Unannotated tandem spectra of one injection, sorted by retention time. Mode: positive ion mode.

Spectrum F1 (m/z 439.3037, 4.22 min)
Intense, 33-100% | 439.3028
Moderate, 8-33% | 81.0700 90.9767 95.0855 140.0709 145.1020 168.1024 379.2817
Faint, 0-8% | 83.0857 93.0699 96.9207 107.0855 111.0807 160.0671 163.1125 186.1504 276.1970 291.3351 302.9659 334.9643 336.8702 345.1579 386.3151

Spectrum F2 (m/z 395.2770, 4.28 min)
Intense, 33-100% | 395.2769
Faint, 0-8% | 55.0548 67.0545 79.0544 81.0700 82.0484 93.0699 95.0856 99.0805 100.9051 105.0698 107.0857 109.1015 118.0500 133.1014 135.1171 144.8548 149.1324 190.0255 194.1285 195.1232 204.2130 219.7458 244.0339 255.1564 335.2197 361.2057

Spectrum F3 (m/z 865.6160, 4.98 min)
Intense, 33-100% | 80.9481 473.3240
Moderate, 8-33% | 82.9451 437.2645 473.2409 474.3275
Faint, 0-8% | 474.2454 475.2384

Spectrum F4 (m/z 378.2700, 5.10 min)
Intense, 33-100% | 378.2697
Faint, 0-8% | 57.0703 63.0070 71.0858 78.9350 88.0699 95.0855 97.0649 99.0442 101.0599 118.0248 125.0962 151.0968 155.0106 162.8041 173.8072 207.8006 217.2767 250.8802 286.1876 317.2454 332.1938 344.7216 355.8409 357.2481

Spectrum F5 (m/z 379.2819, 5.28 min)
Intense, 33-100% | 379.2821
Faint, 0-8% | 63.0253 63.0852 66.0468 67.0546 78.0734 79.0543 81.0700 82.0730 86.0967 90.9768 91.8888 95.0856 106.9508 107.9668 109.1016 121.1014 133.1017 139.0136 147.1169 158.9641 161.1323 166.0960 175.0583 343.2617 344.3459

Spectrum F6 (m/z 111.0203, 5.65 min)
Intense, 33-100% | 87.0041 88.0043 89.0020 97.0096
Moderate, 8-33% | 70.0654 98.0074
Faint, 0-8% | 55.0548 56.9653 58.0656 77.9991 100.0244 105.0034 106.0041

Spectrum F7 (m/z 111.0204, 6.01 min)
Intense, 33-100% | 88.0043 89.0020 97.0096
Moderate, 8-33% | 70.0655 87.0041 98.0073
Faint, 0-8% | 55.0547 58.0656 70.0291 77.9990 83.0605 106.0149

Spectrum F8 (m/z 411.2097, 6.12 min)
Intense, 33-100% | 343.2220 345.2376
Moderate, 8-33% | 344.2254
Faint, 0-8% | 69.0703 95.0855 132.1023 148.0608

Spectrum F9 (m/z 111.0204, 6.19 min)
Intense, 33-100% | 88.0043 89.0020 97.0096
Moderate, 8-33% | 87.0041 98.0073
Faint, 0-8% | 69.0450 70.0654 106.0150

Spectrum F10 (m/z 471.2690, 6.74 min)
Intense, 33-100% | 90.9767 403.2818
Moderate, 8-33% | 325.2110 404.2855 405.2976
Faint, 0-8% | 64.9778 200.9523

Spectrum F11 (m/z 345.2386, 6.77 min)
Intense, 33-100% | 345.2384
Moderate, 8-33% | 57.0705 62.9822 71.0859 89.0599 90.9769 91.8883 95.0858 97.0651 111.0805 123.0809 151.0970 184.8893
Faint, 0-8% | 59.0498 67.0546 68.0375 85.1013 99.0442 101.0599 109.1014 113.0600 118.0507 121.1013 123.1098 128.9051 229.1814 239.0259 324.6847

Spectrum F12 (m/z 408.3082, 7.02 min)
Intense, 33-100% | 81.0187 94.0264 250.1778
Moderate, 8-33% | 122.0578 136.0737 150.0892 164.1048 178.1204 192.1362 206.1519 221.1752 251.1817 266.1725
Faint, 0-8% | 89.0598 95.0342 97.0650 108.0421 195.1232 220.1677 222.1792 236.1622 248.1622

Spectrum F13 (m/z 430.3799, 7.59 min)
Intense, 33-100% | 164.0834 165.0913 430.3804
Moderate, 8-33% | 166.0943 205.1226
Faint, 0-8% | 90.9767 136.0887 158.9642 226.9516

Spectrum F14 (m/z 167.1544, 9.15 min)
Intense, 33-100% | 84.9598
Moderate, 8-33% | 102.9703 167.1544
Faint, 0-8% | 120.9809 125.9864 128.0194 143.9971

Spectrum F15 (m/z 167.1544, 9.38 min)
Intense, 33-100% | 84.9598
Moderate, 8-33% | 102.9703 167.1544
Faint, 0-8% | 89.0598 120.9810 125.9865 128.0195 143.9971 146.0301

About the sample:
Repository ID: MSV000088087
